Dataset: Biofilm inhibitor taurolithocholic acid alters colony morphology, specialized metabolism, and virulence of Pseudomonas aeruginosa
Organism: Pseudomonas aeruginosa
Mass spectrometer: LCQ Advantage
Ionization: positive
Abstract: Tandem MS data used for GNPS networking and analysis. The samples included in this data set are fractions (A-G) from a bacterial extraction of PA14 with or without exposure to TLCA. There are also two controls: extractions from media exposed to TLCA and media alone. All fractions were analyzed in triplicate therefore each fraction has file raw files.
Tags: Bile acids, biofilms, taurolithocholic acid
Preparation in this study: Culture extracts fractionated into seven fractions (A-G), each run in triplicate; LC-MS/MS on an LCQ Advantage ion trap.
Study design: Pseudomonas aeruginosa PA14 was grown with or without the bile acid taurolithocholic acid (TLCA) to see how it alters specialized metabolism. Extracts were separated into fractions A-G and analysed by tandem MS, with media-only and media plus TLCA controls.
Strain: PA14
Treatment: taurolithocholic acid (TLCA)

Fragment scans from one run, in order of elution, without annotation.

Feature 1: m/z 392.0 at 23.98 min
149.0;999
278.8;623
166.7;548
260.4;173
112.8;43
163.0;38
180.7;37

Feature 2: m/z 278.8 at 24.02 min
166.7;999
162.7;524
148.5;505
279.1;295
260.3;260
180.6;238
269.6;87
215.1;80
266.2;61
251.8;49

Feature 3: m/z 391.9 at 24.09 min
149.0;999
278.7;775
166.7;570
260.0;89
260.7;87
112.6;38
180.7;29
162.9;26

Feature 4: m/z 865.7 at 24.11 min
506.3;999
475.0;828
491.5;194
492.4;193
352.3;190
505.4;188
334.5;155
348.9;129
366.2;111
489.4;88
490.4;86
380.1;83
394.3;75
487.9;57
504.3;46
413.1;42
485.2;40
744.3;37

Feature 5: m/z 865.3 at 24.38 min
475.0;999
506.4;995
492.0;365
491.1;299
505.3;252
334.6;251
352.0;155
492.7;151
380.5;124
366.3;115
489.8;78
352.7;76
316.9;64
348.2;49
350.8;44
394.6;39
348.8;37
379.3;37

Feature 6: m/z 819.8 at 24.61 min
287.0;999
810.6;633
756.9;507
624.2;488
420.6;444
637.7;440
773.9;419
706.9;382
518.3;307
382.2;294
326.1;262
453.7;188
413.2;166
786.3;145
578.9;140
701.3;67
674.8;60

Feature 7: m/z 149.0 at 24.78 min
116.6;999
134.4;425
120.7;119
102.7;74
130.3;56
115.3;50
84.8;40
131.5;38

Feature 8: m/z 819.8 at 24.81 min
639.2;999
713.0;903
771.0;740
765.1;621
285.5;546
605.7;484
624.6;477
510.1;465
492.0;439
564.4;435
732.1;413
715.9;410
685.2;375
532.3;371
655.8;350
787.2;348
762.5;347
773.7;319

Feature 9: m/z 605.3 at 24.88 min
595.0;999
549.1;702
493.1;637
483.0;289
425.8;260
369.4;134
478.5;125
306.5;83
477.7;81
463.9;70
410.3;69
496.4;55
335.4;50
437.0;45
514.5;44
217.3;43
250.5;41
370.1;38

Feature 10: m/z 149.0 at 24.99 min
116.7;999
134.5;326
129.7;207
148.6;133
84.9;70
131.0;65
114.9;54
105.4;51

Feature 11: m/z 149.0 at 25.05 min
116.6;999
134.7;239
130.0;213
115.3;29
147.4;25

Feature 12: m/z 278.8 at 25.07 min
166.7;999
204.7;299
149.0;141
235.7;101
150.3;81
182.6;70
162.9;67
202.9;63
246.2;60
260.8;39
264.8;33

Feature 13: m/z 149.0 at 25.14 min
116.6;999
134.3;647
129.9;374
132.0;182
101.8;164
84.6;124
148.8;94
115.8;64
119.7;48

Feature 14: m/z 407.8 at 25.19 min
278.7;999
166.7;536
390.2;426
295.7;325
279.9;265
292.8;263
148.9;259
313.1;246
271.9;233
298.9;191
392.6;155
325.8;148
128.7;133
176.7;125
313.9;94
388.8;80
294.2;56

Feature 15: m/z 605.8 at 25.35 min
595.1;999
493.3;715
549.1;466
425.7;334
482.9;199
595.9;194
549.8;186
369.7;170
437.0;124
306.7;76
418.7;56
352.5;48
384.0;48
313.4;47
362.0;43
278.8;42
410.0;41
426.3;37

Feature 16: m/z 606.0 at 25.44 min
595.0;999
493.2;731
549.4;683
425.7;401
596.1;230
369.9;130
418.5;130
478.4;77
482.8;75
313.9;71
306.6;68
362.5;65
426.4;59
410.3;50
194.8;48
483.9;46
369.1;42
352.7;41

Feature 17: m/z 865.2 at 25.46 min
475.0;999
506.5;883
491.7;663
492.5;393
352.4;349
505.8;335
334.4;282
818.9;146
365.7;143
502.4;140
380.7;136
316.9;117
490.2;101
325.6;97
488.7;92
366.6;83
349.8;80
361.2;74

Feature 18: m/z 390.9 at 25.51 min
149.0;999
278.7;672
166.7;516
260.6;160
180.7;47
112.6;35
163.1;32

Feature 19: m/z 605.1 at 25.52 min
595.0;999
549.0;627
425.7;438
493.1;350
464.3;199
482.9;147
361.6;142
369.7;135
478.4;134
313.5;114
463.6;111
499.9;105
362.4;104
437.1;90
418.0;72
370.7;69
482.3;69
446.9;66

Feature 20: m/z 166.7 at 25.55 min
149.0;999
120.0;203
163.0;145
133.6;26
135.0;23

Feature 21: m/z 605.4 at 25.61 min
595.0;999
493.1;496
425.6;488
549.2;438
369.6;204
482.8;105
417.9;85
362.6;73
424.9;63
306.3;62
464.4;59
354.1;58
436.9;50
410.0;49
513.9;43
594.1;43
210.6;41
478.2;40

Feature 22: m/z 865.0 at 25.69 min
506.4;999
490.9;678
505.8;593
474.9;583
334.2;492
379.7;431
504.9;381
492.3;339
351.8;243
791.4;222
487.9;221
368.1;211
838.6;202
366.4;179
362.3;163
348.9;161
611.4;154
335.0;119

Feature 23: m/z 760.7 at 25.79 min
300.5;999
504.7;816
298.6;718
299.6;559
430.8;478
282.7;330
360.1;281
416.8;278
326.9;271
358.6;248
503.8;229
280.7;228
428.8;202
502.8;201
357.0;201
414.7;194
344.4;193
298.0;176

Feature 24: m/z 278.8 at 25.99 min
166.8;999
148.9;286
165.6;153
268.4;82
246.8;58
204.8;52
222.6;51

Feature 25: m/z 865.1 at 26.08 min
506.2;999
475.0;813
492.3;294
491.3;238
352.3;183
334.5;146
489.4;125
366.6;103
507.5;67
503.0;64
351.0;64
490.0;51
863.6;51
687.9;48
845.9;41
738.3;40
362.4;40
441.4;37

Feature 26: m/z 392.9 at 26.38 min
149.0;999
279.7;614
150.0;508
166.7;431
278.8;290
167.7;254
261.5;118
260.5;89
280.9;54
168.8;39
163.8;35
180.7;31
278.1;27
112.6;24
151.1;20

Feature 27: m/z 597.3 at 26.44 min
578.9;999
485.0;999
249.6;680
498.4;622
417.6;552
466.6;546
541.0;517
480.4;424
401.6;407
298.5;404
483.7;398
410.4;391
186.6;371
207.8;315
440.5;289
470.3;271
193.6;260
497.4;213

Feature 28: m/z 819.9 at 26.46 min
733.5;999
819.6;702
624.1;405
754.2;317
428.9;311
818.0;281
799.6;264
453.1;240
397.2;235
679.9;158
549.5;85
562.4;82
685.3;43

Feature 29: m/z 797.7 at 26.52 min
797.4;999
573.9;194
652.1;187
681.1;159
603.7;102
702.7;90
703.7;80
761.8;36

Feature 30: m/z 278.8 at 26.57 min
166.6;999
204.6;298
149.1;232
216.6;22

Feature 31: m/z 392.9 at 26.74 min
149.0;999
279.7;693
166.8;639
150.0;573
278.8;381
167.7;257
261.5;200
260.1;85
180.8;68
260.8;35
168.9;32
150.9;28
163.1;28
164.1;22

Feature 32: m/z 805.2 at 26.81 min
413.1;999
414.1;964
677.3;101
368.4;89
535.7;50
678.4;41
655.8;26
731.0;22

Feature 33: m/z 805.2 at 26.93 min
413.1;999
414.1;764
535.3;125
731.3;97
492.2;44
386.3;27
805.2;21

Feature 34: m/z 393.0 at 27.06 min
149.0;999
279.7;792
150.0;547
166.7;526
278.8;306
167.8;226
260.7;160
261.5;115
280.5;53
259.8;50
112.6;47
278.0;46
162.8;36
163.9;35
262.3;26
258.9;24

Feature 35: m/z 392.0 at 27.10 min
149.0;999
278.8;555
166.7;479
260.6;124
259.9;71
112.8;54
278.0;48
163.0;41
279.6;37
180.6;34

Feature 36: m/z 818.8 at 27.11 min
605.3;999
491.2;848
631.9;790
789.2;712
772.9;613
428.9;608
706.2;581
576.9;501
350.7;456
562.5;364
580.6;351
637.6;344
638.8;343
446.6;327
240.4;309
669.0;217
427.0;103

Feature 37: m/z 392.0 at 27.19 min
149.0;999
278.7;706
166.8;518
260.5;191
166.1;46
259.6;39
112.4;26
150.1;24
163.0;20

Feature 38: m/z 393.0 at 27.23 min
149.0;999
279.8;856
166.8;552
150.0;482
278.8;321
167.9;310
280.8;154
260.6;149
261.6;146
259.7;97
168.8;39
277.9;38
162.9;26
151.1;21
276.2;20

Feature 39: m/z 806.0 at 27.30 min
414.0;999
415.1;567
413.1;362
759.1;262
604.3;70
610.6;68
631.8;66
491.7;65
553.4;55
642.7;53
302.4;41
352.7;37
496.1;31
662.1;28
484.2;28
480.1;22
609.3;20

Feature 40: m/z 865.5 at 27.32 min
506.3;999
475.0;949
491.7;360
334.6;219
492.4;205
352.3;166
380.4;128
366.3;120
490.8;94
316.9;73
504.0;69
365.1;67
489.8;63
489.1;59
362.8;56
500.9;53
348.9;53
487.2;50

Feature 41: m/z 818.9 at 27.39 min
818.6;999
623.0;508
600.6;297
801.5;250
760.5;249
740.5;237
756.4;226
769.1;189
622.3;176
631.3;151
795.7;130
490.1;113
737.7;95
781.0;86
707.3;76
317.7;69
782.3;62
697.9;59

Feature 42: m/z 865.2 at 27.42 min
506.2;999
474.9;527
491.8;469
334.6;190
380.3;186
505.2;159
479.5;145
492.7;143
352.4;137
490.6;136
504.6;121
485.8;106
366.2;103
747.1;84
351.4;84
488.5;72
474.3;67
489.6;65

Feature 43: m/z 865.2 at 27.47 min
475.0;999
506.5;779
492.1;499
505.6;353
334.5;274
366.5;206
504.4;124
490.7;102
678.6;97
394.5;94
351.2;80
352.7;78
316.8;74
336.5;60
487.9;55
508.6;50
380.5;47
722.1;47

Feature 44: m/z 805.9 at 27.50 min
414.0;999
415.1;577
413.0;556
804.3;69
759.2;69
775.4;59
694.1;56
805.5;39
610.4;39
731.9;37
786.8;37
402.6;36
505.7;26
432.1;25
535.5;22

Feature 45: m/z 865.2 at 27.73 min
506.4;999
475.0;601
492.1;438
366.4;423
491.1;275
334.6;253
474.3;182
488.5;156
865.5;100
482.6;90
489.2;89
394.7;87
505.4;83
514.7;73
730.4;59
476.5;54
345.5;43
702.4;40

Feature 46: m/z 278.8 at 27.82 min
166.7;999
148.9;497
204.6;163
180.2;36

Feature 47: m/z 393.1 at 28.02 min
149.0;999
279.8;983
166.8;783
278.7;649
150.0;612
261.4;236
167.8;224
280.8;130
150.9;103
260.5;101
162.9;95
168.6;87
180.7;73
262.1;51
113.0;49
259.3;34
112.0;33
182.9;29

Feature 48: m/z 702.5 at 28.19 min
702.3;999
589.8;666
671.0;563
683.5;333
370.4;152
539.0;151
386.9;118
342.4;108
507.1;80
513.9;68
649.5;63
574.9;46

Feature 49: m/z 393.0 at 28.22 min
149.0;999
279.8;920
166.8;585
167.8;519
150.0;488
278.7;367
261.6;181
150.9;101
280.7;82
260.9;75
180.7;75
181.8;52
165.7;45
163.0;38
112.7;35
262.6;24
113.8;21

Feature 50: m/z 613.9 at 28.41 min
575.0;999
498.5;545
576.0;423
418.7;256
362.0;256
611.1;222
454.0;220
349.6;212
364.9;181
462.9;167
466.5;166
392.0;162
350.6;151
385.8;134
390.7;130
497.8;126
305.5;116
461.2;110

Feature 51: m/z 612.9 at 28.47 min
498.4;999
417.9;998
265.2;971
386.9;921
209.5;842
575.1;834
497.0;703
567.1;698
356.8;637
362.0;611
385.9;588
477.5;564
193.5;523
450.3;493
417.1;434
432.9;407
353.3;389
248.4;369

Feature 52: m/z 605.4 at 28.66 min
594.9;999
549.1;792
549.7;747
418.9;601
493.1;398
482.8;356
596.2;315
426.7;283
425.8;281
410.0;261
560.4;247
370.6;194
354.0;150
306.6;136
348.8;116
362.5;111
278.7;95
386.0;85

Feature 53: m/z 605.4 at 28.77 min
595.0;999
493.0;480
482.7;325
425.9;256
305.9;172
362.1;166
194.3;164
311.3;162
369.7;134
596.2;130
549.1;130
425.3;125
296.0;90
493.6;77
354.0;61
350.3;61
483.8;41
418.2;40

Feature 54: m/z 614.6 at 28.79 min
569.1;999
576.1;623
498.2;366
500.0;364
463.1;337
419.1;322
575.0;246
325.7;232
446.8;210
588.3;198
464.4;175
202.1;170
591.2;167
391.9;156
306.8;150
194.8;146
318.0;143
379.1;136

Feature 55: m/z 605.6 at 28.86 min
595.1;999
549.2;997
493.1;739
362.5;489
482.9;353
425.7;290
418.5;271
410.1;134
493.9;129
596.0;114
486.4;93
303.0;76
511.9;73
600.8;66
371.7;65
483.8;65
550.7;55
417.5;46

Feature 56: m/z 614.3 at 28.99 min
575.0;999
568.9;978
463.0;627
557.7;596
311.8;555
436.9;398
480.6;318
576.1;276
518.1;247
498.9;240
437.7;234
361.8;202
258.5;171
463.9;148
499.9;145
364.7;140
368.9;116
350.6;112

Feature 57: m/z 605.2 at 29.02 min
594.9;999
549.1;399
482.9;334
359.6;311
369.6;296
493.1;231
354.3;207
304.5;165
352.5;164
417.9;163
417.2;163
436.9;155
305.4;126
410.1;111
571.2;89
425.7;75
278.7;74
316.8;50

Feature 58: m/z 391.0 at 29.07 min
149.0;999
166.7;656
278.7;638
260.4;119
112.6;41
148.3;23

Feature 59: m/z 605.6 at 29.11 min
595.0;999
493.3;381
549.3;346
482.9;248
410.1;199
369.4;122
595.9;116
424.9;107
462.5;91
416.3;74
352.4;68
334.7;67
605.2;66
372.4;51
317.0;50
436.9;44
478.4;42
370.8;38

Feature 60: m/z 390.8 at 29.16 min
149.0;999
278.7;494
166.7;358
260.5;126
112.5;29

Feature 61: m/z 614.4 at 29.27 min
569.2;999
463.1;755
575.3;707
464.2;680
322.2;655
421.3;578
436.9;520
557.4;413
388.0;396
185.4;396
501.1;362
480.0;351
316.9;343
240.1;331
456.7;315
499.0;314
350.3;302
518.2;286

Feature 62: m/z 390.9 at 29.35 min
149.0;999
278.7;645
166.7;498
260.4;155

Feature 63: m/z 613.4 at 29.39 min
575.1;999
498.2;564
611.0;429
314.2;390
255.3;315
522.9;314
251.0;290
356.9;275
285.5;243
567.0;233
278.3;197
437.1;190
342.7;180
609.8;174
498.9;167
304.6;124
435.9;123
463.0;117

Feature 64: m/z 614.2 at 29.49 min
498.9;999
574.8;980
576.0;695
566.8;677
387.1;671
464.0;651
462.9;526
318.6;511
202.3;478
455.9;359
350.8;295
305.8;273
432.9;266
436.4;260
502.6;256
523.6;214
288.9;214
610.8;213
